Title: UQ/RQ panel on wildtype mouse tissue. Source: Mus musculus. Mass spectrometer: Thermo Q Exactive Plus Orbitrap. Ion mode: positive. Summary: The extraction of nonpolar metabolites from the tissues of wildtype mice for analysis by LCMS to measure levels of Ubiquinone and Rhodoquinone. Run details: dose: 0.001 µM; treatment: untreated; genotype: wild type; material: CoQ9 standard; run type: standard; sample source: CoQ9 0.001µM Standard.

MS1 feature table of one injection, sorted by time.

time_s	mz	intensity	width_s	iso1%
532	638.6	1.9e4	1	-
532	757.6	1.4e4	1	-
532	659.5	1.2e4	2	-
532	731.5	1.2e4	5	-
532	845.6	1.0e4	11	-
532	956.7	9.1e3	1	-
532	668.6	3.0e4	1	-
532	696.6	2.3e4	3	58
532	629.5	1.9e4	8	-
532	693.5	1.7e4	25	-
532	646.8	1.7e4	3	-
532	815.6	1.4e4	3	-
532	877.7	1.3e4	6	-
532	707.5	1.2e4	5	-
533	615.6	5.2e4	2	12
533	620.4	4.3e4	12	-
533	656.5	9.7e3	2	-
533	975.7	9.4e3	9	-
533	613.6	3.0e4	1	-
533	668.6	2.6e4	1	-
533	698.7	1.1e4	2	-
533	682.8	1.0e4	1	-
533	729.4	9.7e3	3	-
534	888.7	1.6e4	4	-
534	971.7	1.2e4	9	-
534	618.6	1.1e4	1	-
534	646.8	1.2e4	1	-
534	656.5	1.0e4	1	-
534	628.5	2.2e4	3	-
534	632.7	1.7e4	1	-
534	689.5	1.0e4	4	-
534	829.6	1.2e4	1	-
534	698.7	1.0e4	2	-
534	757.6	1.0e4	3	-
534	656.5	9.3e3	1	-
535	603.5	6.1e4	3	-
535	857.7	2.5e4	3	-
535	641.4	1.8e4	3	-
535	834.5	9.6e3	6	-
535	657.5	1.6e4	2	-
535	704.5	9.9e3	2	-
535	668.6	3.1e4	1	-
535	696.6	2.2e4	1	-
535	638.6	2.2e4	3	39
535	642.5	1.7e4	5	-
535	771.6	1.3e4	3	-
535	888.7	1.2e4	4	-
536	615.6	5.9e4	4	-
536	610.6	2.7e4	2	-
536	662.7	1.1e4	5	-
536	613.6	3.6e4	1	-
536	668.6	3.2e4	1	-
536	781.6	1.3e4	10	-
536	834.6	9.2e3	7	-
536	829.6	1.2e4	2	-
536	631.6	9.8e3	1	-
536	616.6	2.9e4	8	-
536	656.5	1.1e4	1	-
536	704.5	9.6e3	1	-
536	628.5	2.1e4	2	-
537	757.6	1.0e4	1	-
537	638.6	2.4e4	4	-
537	773.6	1.6e4	3	-
537	610.6	2.5e4	1	-
537	657.5	1.7e4	3	-
537	661.5	1.2e4	7	-
537	641.5	1.2e4	2	-
537	771.6	9.7e3	1	-
537	616.7	2.2e4	1	-
537	667.6	9.0e3	15	-
537	613.6	3.6e4	1	-
537	964.7	1.2e4	4	-
537	757.5	1.0e4	1	-
538	614.8	1.1e4	1	-
538	618.6	1.0e4	2	-
538	603.5	5.7e4	2	-
538	646.8	1.2e4	1	-
538	656.5	1.0e4	2	-
538	807.6	9.8e3	9	-
538	852.7	9.0e3	6	-
538	610.6	2.5e4	2	-
538	605.4	1.9e4	19	-
538	659.5	1.5e4	2	-
538	689.5	1.3e4	4	-
538	662.7	1.1e4	3	-
538	626.6	9.1e3	3	-
538	668.6	3.0e4	1	-
538	696.7	2.4e4	2	53
538	628.5	2.3e4	2	-
538	603.4	9.8e3	1	-
539	641.4	1.4e4	2	-
539	698.7	9.4e3	2	-
539	659.5	1.3e4	1	-
539	757.6	1.1e4	2	-
539	657.5	1.5e4	1	-
539	888.7	1.3e4	2	-
539	668.6	2.4e4	1	-
539	628.5	2.2e4	2	-
539	646.8	1.3e4	1	-
539	698.8	1.1e4	2	-
539	970.7	1.1e4	17	-
539	874.8	1.0e4	6	53
540	615.6	4.8e4	1	-
540	613.6	3.6e4	1	-
540	659.5	1.2e4	2	-
540	771.6	1.2e4	3	-
540	610.6	2.7e4	1	41
540	857.7	2.4e4	1	-
540	641.4	1.4e4	2	-
540	757.5	1.0e4	1	-
540	638.6	2.0e4	1	-
540	766.7	1.5e4	1	-
540	730.7	1.0e4	4	-
540	704.5	9.6e3	2	-
540	668.6	2.8e4	2	-
540	604.6	1.8e4	17	-
541	817.5	1.0e4	3	-
541	857.7	2.0e4	1	-
541	798.6	1.1e4	5	-
541	697.6	1.1e4	1	-
541	815.6	1.2e4	2	-
541	794.6	9.3e3	8	-
541	700.5	9.2e3	6	-
541	686.4	3.9e4	4	19
541	841.7	2.4e4	20	-
541	773.6	1.5e4	5	-
541	714.7	1.2e4	5	45
541	757.6	1.2e4	2	-
541	661.5	1.1e4	1	-
541	698.8	1.0e4	1	-
541	662.7	9.9e3	4	-
541	656.5	9.8e3	3	-
541	772.6	9.1e3	2	-
541	857.7	2.5e4	1	-
542	601.5	1.0e4	3	57
542	829.6	1.3e4	3	-
542	877.7	1.2e4	5	-
542	697.6	1.1e4	1	-
542	771.6	1.0e4	1	-
542	657.5	1.6e4	1	-
542	888.7	1.2e4	3	-
542	610.6	2.4e4	1	-
542	628.5	2.1e4	2	-
542	646.8	1.4e4	3	-
542	641.4	1.4e4	2	-
542	640.6	1.7e4	41	-
542	618.6	9.9e3	4	-
543	657.5	1.6e4	1	-
543	843.7	1.6e4	9	-
543	668.6	2.9e4	2	-
543	771.6	9.5e3	1	-
543	696.7	2.3e4	3	-
543	689.5	9.8e3	8	-
543	646.7	1.2e4	1	-
543	616.7	2.3e4	1	-
543	698.8	1.0e4	2	-
543	815.6	1.2e4	6	-
543	714.7	1.2e4	6	-
543	639.6	9.1e3	4	-
544	610.6	2.5e4	1	43
544	877.7	1.4e4	2	-
544	962.7	9.1e3	15	-
544	697.6	1.4e4	2	-
544	604.5	2.1e4	1	-
544	659.5	1.4e4	4	-
544	656.5	9.0e3	1	-
544	744.6	1.1e4	4	-
544	844.7	9.3e3	7	-
544	610.6	2.6e4	4	-
544	943.7	2.3e4	4	-
544	639.4	2.1e4	73	-
544	835.6	1.8e4	8	-
544	858.7	1.8e4	20	-
544	641.3	1.5e4	1	-
544	888.7	1.4e4	2	-
544	757.6	1.4e4	2	-
544	829.6	1.2e4	3	-
545	615.6	6.1e4	7	-
545	638.6	1.9e4	5	63
545	629.5	1.8e4	11	-
545	691.5	1.4e4	1	-
545	686.4	4.1e4	1	-
545	642.5	1.6e4	7	-
545	656.5	1.1e4	1	-
545	628.5	2.1e4	3	-
545	790.6	9.2e3	7	-
545	682.8	9.0e3	2	-
545	613.6	3.7e4	3	-
545	857.7	2.2e4	2	-
545	696.6	1.9e4	1	60
545	814.6	1.5e4	11	-
545	698.8	1.2e4	2	-
545	757.6	1.2e4	1	-
545	618.6	1.1e4	3	-
546	603.5	4.5e4	1	54
546	934.9	1.5e4	13	-
546	771.6	1.2e4	3	-
546	731.5	1.2e4	4	-
546	682.8	9.9e3	2	-
546	686.4	3.9e4	2	-
546	879.8	1.4e4	1	-
546	877.7	1.2e4	5	-
546	659.5	1.1e4	1	-
546	697.6	1.1e4	2	-
546	638.6	1.7e4	2	-
547	668.6	3.1e4	2	-
547	900.7	1.3e4	6	-
547	680.5	6.0e4	10	-
547	787.6	2.5e4	24	-
547	857.7	1.9e4	1	-
547	688.5	1.8e4	26	-
547	641.4	1.7e4	5	-
547	888.7	1.4e4	3	-
547	862.6	1.0e4	16	-
547	643.5	9.5e3	3	-
547	620.4	4.2e4	10	-
547	628.5	2.0e4	2	-
547	757.6	1.2e4	2	-
547	833.6	1.1e4	4	-
547	698.8	1.3e4	4	-
547	685.5	6.0e4	1	-
547	704.5	9.8e3	1	-
548	643.5	9.6e3	2	-
548	757.5	1.2e4	1	-
548	684.4	1.1e4	4	-
548	638.6	2.2e4	1	-
548	717.5	9.4e3	6	-
548	714.7	1.0e4	1	-
548	829.6	1.0e4	3	-
548	824.6	9.2e3	11	-
548	900.7	1.4e4	6	-
549	649.5	2.6e4	212	-
549	646.8	1.4e4	2	-
549	781.6	1.2e4	2	-
549	888.7	1.2e4	3	-
549	618.6	1.2e4	2	-
549	697.6	1.1e4	2	-
549	771.6	1.0e4	3	78
549	610.6	2.3e4	1	47
549	628.5	2.2e4	2	-
549	642.5	1.5e4	2	-
549	773.6	1.6e4	4	-
549	757.6	1.1e4	1	-
549	696.6	2.5e4	3	-
549	657.5	1.5e4	2	-
550	656.5	1.2e4	2	-
550	738.5	1.0e4	32	-
550	964.7	1.0e4	11	-
550	817.6	1.0e4	2	-
550	615.6	5.9e4	1	-
550	668.6	2.8e4	2	-
550	657.5	1.9e4	1	-
550	773.6	1.8e4	1	-
550	721.5	1.4e4	9	-
550	758.6	1.4e4	6	-
550	689.5	1.2e4	4	-
550	631.7	1.2e4	3	-
550	823.6	1.0e4	2	-
550	877.7	1.0e4	6	-
550	804.6	1.0e4	4	-
550	820.6	9.9e3	7	-
550	757.6	1.3e4	1	-
550	600.6	1.8e4	13	55
551	610.6	3.0e4	2	-
551	857.7	2.5e4	2	-
551	773.6	2.0e4	5	-
551	646.8	1.5e4	2	-
551	888.7	1.5e4	2	-
551	618.6	1.2e4	1	-
551	771.6	1.1e4	1	-
551	844.7	1.0e4	12	-
551	604.5	2.7e4	5	-
551	682.8	9.4e3	1	-
551	698.7	1.1e4	1	-
551	771.6	1.3e4	1	-
551	638.6	2.0e4	3	-
551	689.5	1.0e4	2	-
551	680.5	6.3e4	5	-
551	657.5	2.0e4	2	-
551	605.5	1.9e4	1	55
551	641.4	1.8e4	2	-
551	969.7	1.3e4	14	-
551	661.5	1.2e4	3	-
551	878.7	1.1e4	5	-
551	682.8	1.0e4	1	-
552	610.6	2.9e4	2	49
552	696.6	2.5e4	2	47
552	659.5	1.5e4	5	-
552	662.7	1.3e4	3	-
552	782.7	1.3e4	3	-
552	744.6	1.2e4	5	-
552	853.7	1.1e4	5	-
552	684.4	1.0e4	3	-
552	618.6	9.2e3	1	-
552	615.6	5.9e4	3	-
552	686.4	4.6e4	2	-
552	614.8	1.7e4	7	-
552	815.6	1.3e4	7	-
552	943.7	2.7e4	11	-
552	630.8	2.2e4	3	-
552	945.7	2.1e4	39	-
552	714.7	1.3e4	5	-
552	668.6	2.9e4	2	-
552	857.7	2.5e4	3	-
552	843.7	1.7e4	9	-
552	888.7	1.4e4	2	-
552	656.5	1.0e4	4	-
552	628.5	2.1e4	4	-
552	845.6	1.3e4	2	-
552	646.8	1.8e4	3	-
552	631.6	1.4e4	3	-
552	833.6	1.1e4	3	-
552	970.7	1.1e4	3	-
552	850.7	9.0e3	2	-
553	843.7	1.3e4	1	-
553	702.4	5.8e4	15	-
553	610.6	2.8e4	2	42
553	662.7	1.4e4	1	-
553	798.6	1.1e4	5	-
553	826.6	1.1e4	6	-
553	643.5	1.1e4	3	-
553	817.6	1.1e4	4	-
553	633.6	9.8e3	4	-
553	874.8	9.2e3	4	-
553	966.7	9.1e3	4	-
553	877.7	1.4e4	3	-
553	697.6	1.2e4	1	-
553	668.6	3.2e4	2	-
553	644.5	2.0e4	1	-
553	628.5	1.9e4	3	-
553	672.5	1.7e4	2	-
553	659.5	1.3e4	1	-
553	616.7	2.4e4	1	-
553	696.6	2.2e4	1	-
553	829.6	1.3e4	2	-
554	619.5	1.3e4	1	-
554	857.7	2.7e4	1	-
554	638.6	1.7e4	1	-
554	771.6	1.2e4	2	-
554	755.6	1.2e4	1	49
554	662.7	1.0e4	1	-
554	698.8	1.0e4	1	-
554	629.5	2.0e4	2	-
554	657.5	1.9e4	2	-
554	840.7	1.8e4	5	-
554	930.7	1.5e4	2	-
554	689.5	1.2e4	3	-
554	846.6	1.0e4	2	-
554	714.6	1.0e4	4	-
554	700.5	9.3e3	7	-
554	697.6	1.3e4	2	-
554	704.5	1.0e4	3	-
554	615.6	6.0e4	3	-
554	642.5	1.6e4	6	-
555	610.6	2.4e4	2	-
555	696.6	1.9e4	1	58
555	659.5	1.2e4	1	-
555	888.7	1.4e4	2	-
555	646.7	1.3e4	1	-
555	716.7	1.2e4	2	-
555	696.6	2.5e4	2	-
555	659.5	1.2e4	1	-
555	877.7	1.0e4	2	-
555	684.5	9.1e3	4	-
556	638.6	1.9e4	3	-
556	661.5	1.3e4	4	-
556	646.7	1.3e4	1	-
556	757.6	1.3e4	3	-
556	662.7	1.2e4	2	-
556	628.5	2.0e4	2	-
556	771.5	1.0e4	3	-
556	603.5	7.1e4	7	-
556	753.5	1.3e4	11	-
556	807.6	1.2e4	9	-
556	697.6	1.1e4	1	-
556	717.5	9.3e3	2	-
556	817.6	9.2e3	4	-
556	613.6	3.8e4	2	-
556	698.8	1.1e4	3	-
556	659.5	1.0e4	1	-
556	766.7	1.3e4	4	-
556	757.6	1.2e4	1	-
556	697.6	1.1e4	1	-
557	829.6	1.5e4	8	-
557	788.9	1.5e4	81	-
557	646.8	1.3e4	1	-
557	714.7	1.1e4	2	-
557	779.6	9.9e3	15	-
557	668.6	2.8e4	1	-
557	834.6	9.4e3	6	-
557	610.7	2.1e4	1	-
557	659.5	1.3e4	1	-
557	731.5	1.0e4	6	-
557	641.4	1.7e4	1	-
557	614.8	1.6e4	2	-
557	796.6	1.2e4	1	-
557	618.6	1.1e4	3	-
557	860.7	1.1e4	11	-
557	888.7	1.5e4	3	-
557	861.6	1.4e4	3	-
